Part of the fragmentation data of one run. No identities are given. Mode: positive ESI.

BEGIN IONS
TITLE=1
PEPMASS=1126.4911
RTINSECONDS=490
1121.974 37
326.244 157
215.139 173
213.160 331
185.165 321
136.076 999
86.097 902
END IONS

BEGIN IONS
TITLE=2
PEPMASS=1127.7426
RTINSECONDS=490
326.243 178
215.139 142
213.159 338
136.076 999
86.097 769
END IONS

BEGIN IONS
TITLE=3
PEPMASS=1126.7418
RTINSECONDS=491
1126.740 999
326.244 76
290.151 15
215.139 68
213.160 145
136.076 448
86.097 303
END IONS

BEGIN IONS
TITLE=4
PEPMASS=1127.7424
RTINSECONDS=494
215.138 177
213.160 346
185.165 304
136.076 999
86.097 686
END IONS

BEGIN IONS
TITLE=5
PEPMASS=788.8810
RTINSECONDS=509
788.880 389
780.367 351
578.780 37
407.229 440
390.203 255
378.166 388
360.155 108
277.119 950
249.124 602
131.118 238
86.097 999
END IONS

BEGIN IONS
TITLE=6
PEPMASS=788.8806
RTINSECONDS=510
788.879 388
780.366 303
407.229 487
404.181 187
390.202 280
378.166 428
362.208 99
360.155 113
350.171 87
277.118 999
249.123 639
152.071 116
131.118 208
86.097 895
END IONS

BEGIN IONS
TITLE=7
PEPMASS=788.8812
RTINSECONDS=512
780.366 338
767.360 77
680.293 39
501.236 48
407.229 455
404.181 183
390.202 306
378.166 450
360.156 132
293.151 36
277.118 999
249.124 668
131.118 231
86.097 989
END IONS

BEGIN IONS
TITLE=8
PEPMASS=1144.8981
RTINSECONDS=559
1108.553 125
616.300 157
493.266 91
474.187 999
277.118 385
END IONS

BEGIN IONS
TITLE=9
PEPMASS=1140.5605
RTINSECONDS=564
1140.559 999
1108.555 111
601.300 77
488.213 60
474.187 982
277.119 335
152.070 43
END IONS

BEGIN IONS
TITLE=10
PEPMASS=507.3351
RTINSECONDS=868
184.074 346
125.000 92
104.108 999
END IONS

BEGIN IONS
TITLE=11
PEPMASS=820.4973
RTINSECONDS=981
820.492 344
818.600 67
802.484 109
617.474 98
277.179 768
184.073 999
137.060 262
86.097 55
END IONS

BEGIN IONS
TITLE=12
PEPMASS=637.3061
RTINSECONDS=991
637.303 999
581.242 275
525.181 226
469.117 94
393.086 649
337.024 914
260.993 34
239.047 154
189.164 43
163.015 56
147.117 291
133.101 39
83.050 81
END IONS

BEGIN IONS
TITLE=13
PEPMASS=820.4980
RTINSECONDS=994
820.495 396
802.485 143
635.487 105
617.476 116
277.180 838
249.185 178
184.074 999
137.060 273
86.097 31
END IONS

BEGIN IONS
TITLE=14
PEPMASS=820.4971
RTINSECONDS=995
820.494 280
802.484 142
617.477 104
277.180 663
184.074 999
137.060 239
111.044 54
86.097 60
END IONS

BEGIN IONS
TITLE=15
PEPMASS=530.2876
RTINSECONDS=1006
515.244 999
505.260 109
500.221 183
487.249 81
471.255 52
389.267 151
103.040 53
END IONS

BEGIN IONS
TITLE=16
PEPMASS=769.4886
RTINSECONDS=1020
607.438 44
344.352 149
333.243 124
331.227 62
184.074 999
161.132 63
147.117 23
133.102 39
119.087 35
107.086 25
95.086 35
86.097 36
END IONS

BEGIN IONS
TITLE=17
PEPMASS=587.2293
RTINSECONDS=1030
587.227 999
543.238 62
527.207 85
513.225 20
511.212 164
500.219 39
496.190 20
483.217 182
455.223 79
END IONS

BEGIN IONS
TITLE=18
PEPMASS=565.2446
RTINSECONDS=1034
565.244 999
521.255 119
503.245 166
420.232 65
119.086 50
END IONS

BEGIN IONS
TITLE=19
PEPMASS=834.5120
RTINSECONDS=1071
834.510 457
802.483 100
649.503 119
617.477 128
277.180 999
249.185 189
203.180 56
184.074 429
111.044 36
END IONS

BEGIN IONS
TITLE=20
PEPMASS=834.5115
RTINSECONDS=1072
834.509 416
802.483 93
649.504 121
617.476 117
364.211 52
341.306 68
277.180 999
249.185 223
203.180 36
184.073 430
137.060 224
111.044 36
END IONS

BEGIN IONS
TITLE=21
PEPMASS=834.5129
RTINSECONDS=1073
834.510 420
802.484 92
649.502 109
617.477 115
341.304 51
277.180 999
249.184 195
231.175 100
203.180 36
184.073 331
138.063 27
137.060 220
111.045 39
END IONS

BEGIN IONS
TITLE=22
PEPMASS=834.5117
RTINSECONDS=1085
834.509 413
802.484 96
649.502 123
617.477 121
364.212 50
351.216 41
341.306 65
277.180 999
249.185 200
231.174 112
203.179 37
184.073 436
137.060 246
111.044 38
END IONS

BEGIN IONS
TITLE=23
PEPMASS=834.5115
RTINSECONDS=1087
834.510 442
802.483 102
649.503 117
617.477 122
351.217 44
341.305 55
277.180 999
249.185 211
231.174 88
203.179 40
184.073 419
137.060 216
111.045 43
END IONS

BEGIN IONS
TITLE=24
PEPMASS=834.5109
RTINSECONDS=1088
834.511 444
802.484 109
649.503 105
617.476 127
351.215 36
341.306 47
277.180 999
249.185 203
231.174 102
203.180 39
184.073 509
137.060 237
111.044 43
END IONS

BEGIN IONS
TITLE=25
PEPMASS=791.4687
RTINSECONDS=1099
791.469 119
185.077 46
184.073 999
125.000 31
86.097 31
END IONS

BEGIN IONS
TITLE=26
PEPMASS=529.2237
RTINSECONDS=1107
529.222 999
456.231 209
389.269 351
103.040 61
91.054 32
END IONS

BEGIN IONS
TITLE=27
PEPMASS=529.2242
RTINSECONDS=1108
529.223 999
456.231 161
389.269 283
103.040 61
91.055 42
END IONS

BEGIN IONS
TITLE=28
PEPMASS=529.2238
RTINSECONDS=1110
529.224 999
456.231 208
441.208 54
389.269 275
103.039 57
END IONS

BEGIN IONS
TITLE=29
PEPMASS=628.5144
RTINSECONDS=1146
628.513 999
151.148 196
95.086 180
85.029 574
81.071 48
END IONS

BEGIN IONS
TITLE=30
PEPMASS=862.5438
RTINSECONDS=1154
862.541 541
677.533 114
645.508 154
392.243 49
305.211 999
277.217 173
184.074 357
137.060 187
95.086 26
END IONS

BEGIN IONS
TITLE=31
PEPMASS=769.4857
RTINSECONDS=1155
769.484 210
491.262 45
184.073 999
132.102 63
104.107 207
END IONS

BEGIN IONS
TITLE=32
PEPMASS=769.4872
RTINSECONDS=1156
769.485 167
184.073 999
104.107 211
END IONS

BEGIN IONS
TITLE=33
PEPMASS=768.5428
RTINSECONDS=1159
768.539 233
491.263 32
184.073 999
104.107 270
END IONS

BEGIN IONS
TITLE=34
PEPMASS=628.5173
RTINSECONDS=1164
628.512 999
145.050 215
95.086 179
85.029 619
81.070 54
END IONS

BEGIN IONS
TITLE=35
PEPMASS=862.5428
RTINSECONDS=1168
862.543 528
830.513 86
677.535 146
645.508 141
441.299 123
305.211 999
277.217 189
208.000 33
184.074 392
95.086 36
END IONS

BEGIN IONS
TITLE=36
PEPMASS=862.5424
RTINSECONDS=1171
862.542 498
677.532 121
645.507 122
441.297 117
305.212 999
277.216 157
259.206 103
184.074 384
137.060 195
95.086 33
END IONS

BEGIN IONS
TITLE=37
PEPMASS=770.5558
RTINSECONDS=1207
770.554 365
768.585 78
184.073 999
132.102 132
104.107 429
END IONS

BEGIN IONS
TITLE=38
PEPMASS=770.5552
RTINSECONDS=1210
770.555 451
768.585 87
361.275 24
184.073 999
132.102 150
104.107 521
END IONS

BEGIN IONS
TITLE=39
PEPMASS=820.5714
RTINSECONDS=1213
820.570 989
818.555 40
305.211 69
184.074 333
132.102 342
104.107 999
END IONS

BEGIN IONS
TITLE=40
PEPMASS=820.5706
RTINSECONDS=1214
820.570 919
818.555 37
305.212 65
184.073 306
132.102 331
104.107 999
END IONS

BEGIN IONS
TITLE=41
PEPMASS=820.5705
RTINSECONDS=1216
820.571 989
818.554 41
305.211 72
184.074 334
132.102 311
104.107 999
END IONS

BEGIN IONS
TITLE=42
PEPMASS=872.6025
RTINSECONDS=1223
872.601 999
544.361 23
178.107 51
132.102 265
104.107 790
END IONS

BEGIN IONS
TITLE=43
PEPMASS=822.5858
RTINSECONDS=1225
822.585 725
820.570 268
184.073 210
178.108 65
132.102 321
104.107 999
86.097 39
END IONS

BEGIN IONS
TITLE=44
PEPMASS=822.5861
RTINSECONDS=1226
822.585 784
820.569 238
184.073 177
132.102 322
104.107 999
86.097 45
END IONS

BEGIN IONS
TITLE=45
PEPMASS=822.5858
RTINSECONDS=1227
822.585 715
820.570 183
494.347 21
184.074 167
178.108 66
132.102 369
105.111 57
104.107 999
86.097 47
END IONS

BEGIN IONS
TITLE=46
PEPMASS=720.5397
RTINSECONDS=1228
720.539 926
178.108 52
132.102 353
104.107 999
86.097 28
END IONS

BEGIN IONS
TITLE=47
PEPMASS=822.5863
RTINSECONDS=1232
822.585 999
820.570 100
494.348 20
184.073 81
178.107 54
132.102 306
104.107 885
86.097 34
END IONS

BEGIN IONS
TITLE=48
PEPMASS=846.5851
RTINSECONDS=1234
846.585 999
184.073 53
132.102 310
104.107 891
END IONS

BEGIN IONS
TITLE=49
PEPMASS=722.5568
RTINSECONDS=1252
722.554 994
132.102 338
104.107 999
86.097 33
END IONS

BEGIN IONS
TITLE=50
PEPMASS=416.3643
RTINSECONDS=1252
416.364 392
191.106 153
151.076 999
95.085 38
END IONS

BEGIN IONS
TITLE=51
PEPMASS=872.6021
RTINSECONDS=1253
872.600 999
544.364 33
178.107 42
132.102 246
104.107 754
END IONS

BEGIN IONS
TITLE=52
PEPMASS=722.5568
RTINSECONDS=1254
722.553 921
132.102 317
104.107 999
86.097 34
END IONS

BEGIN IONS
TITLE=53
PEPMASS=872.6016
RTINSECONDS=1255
872.601 999
544.364 30
178.108 47
132.102 278
104.107 813
END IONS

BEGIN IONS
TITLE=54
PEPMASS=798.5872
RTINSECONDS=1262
798.588 678
796.620 46
184.074 369
132.103 317
104.107 999
END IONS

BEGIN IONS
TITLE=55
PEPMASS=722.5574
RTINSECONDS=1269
722.555 789
178.108 61
132.102 302
104.107 999
END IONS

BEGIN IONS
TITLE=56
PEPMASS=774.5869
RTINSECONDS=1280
774.584 840
772.569 230
184.073 24
178.107 53
132.102 342
104.107 999
END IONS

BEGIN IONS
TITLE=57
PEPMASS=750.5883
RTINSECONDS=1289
750.583 606
748.568 81
178.107 67
132.102 317
104.107 999
86.097 33
END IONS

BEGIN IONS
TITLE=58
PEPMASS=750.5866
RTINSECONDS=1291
750.583 695
748.567 41
178.108 54
132.102 293
104.107 999
END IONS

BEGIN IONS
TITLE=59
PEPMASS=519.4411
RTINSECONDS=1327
277.180 999
264.269 338
249.185 56
161.097 33
137.060 738
111.045 70
81.071 34
END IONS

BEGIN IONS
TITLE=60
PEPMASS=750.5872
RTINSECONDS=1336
750.586 717
178.108 56
132.102 294
104.107 999
86.097 41
END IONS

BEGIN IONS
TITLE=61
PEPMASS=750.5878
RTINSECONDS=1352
750.586 999
184.073 91
132.102 307
104.107 911
86.097 36
END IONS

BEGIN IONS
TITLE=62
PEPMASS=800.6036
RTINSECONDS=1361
800.601 545
184.073 173
132.102 339
104.107 999
END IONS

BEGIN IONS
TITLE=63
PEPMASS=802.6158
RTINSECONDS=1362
802.616 534
800.601 383
184.074 56
178.107 71
132.102 367
104.108 999
86.097 38
END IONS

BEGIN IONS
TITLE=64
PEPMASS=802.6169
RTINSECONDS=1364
802.616 604
800.601 395
178.108 60
132.102 328
104.108 999
86.097 37
END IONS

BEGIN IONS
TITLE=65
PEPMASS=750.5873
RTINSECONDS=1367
750.585 807
184.074 132
132.102 296
104.108 999
86.098 50
END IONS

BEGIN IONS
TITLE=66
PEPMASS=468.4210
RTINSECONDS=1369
468.420 999
109.102 29
97.102 154
83.086 152
END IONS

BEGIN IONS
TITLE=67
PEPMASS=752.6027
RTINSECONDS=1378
752.600 999
750.584 159
392.293 82
361.275 129
178.108 76
132.103 321
119.086 27
105.111 58
104.108 944
86.097 40
END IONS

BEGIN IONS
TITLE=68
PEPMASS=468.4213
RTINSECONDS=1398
468.420 999
97.102 150
83.086 135
69.070 34
END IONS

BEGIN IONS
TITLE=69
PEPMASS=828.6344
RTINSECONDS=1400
828.632 999
178.108 62
132.102 310
104.108 962
END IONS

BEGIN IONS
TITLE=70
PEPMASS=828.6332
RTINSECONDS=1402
828.632 999
178.108 42
132.102 263
104.108 729
END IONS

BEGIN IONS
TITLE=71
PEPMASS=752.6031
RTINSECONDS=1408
752.600 999
361.273 80
132.102 227
104.108 753
86.097 31
END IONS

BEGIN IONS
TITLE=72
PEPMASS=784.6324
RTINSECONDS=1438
766.616 188
276.269 443
184.074 999
86.096 33
END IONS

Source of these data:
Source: Orbicella faveolata
MS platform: impact II
Preparation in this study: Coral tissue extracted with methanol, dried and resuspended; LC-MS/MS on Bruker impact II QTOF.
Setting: ECA
Treatment: epoxy
Time: Summer
Material: coral tissue extract
Study: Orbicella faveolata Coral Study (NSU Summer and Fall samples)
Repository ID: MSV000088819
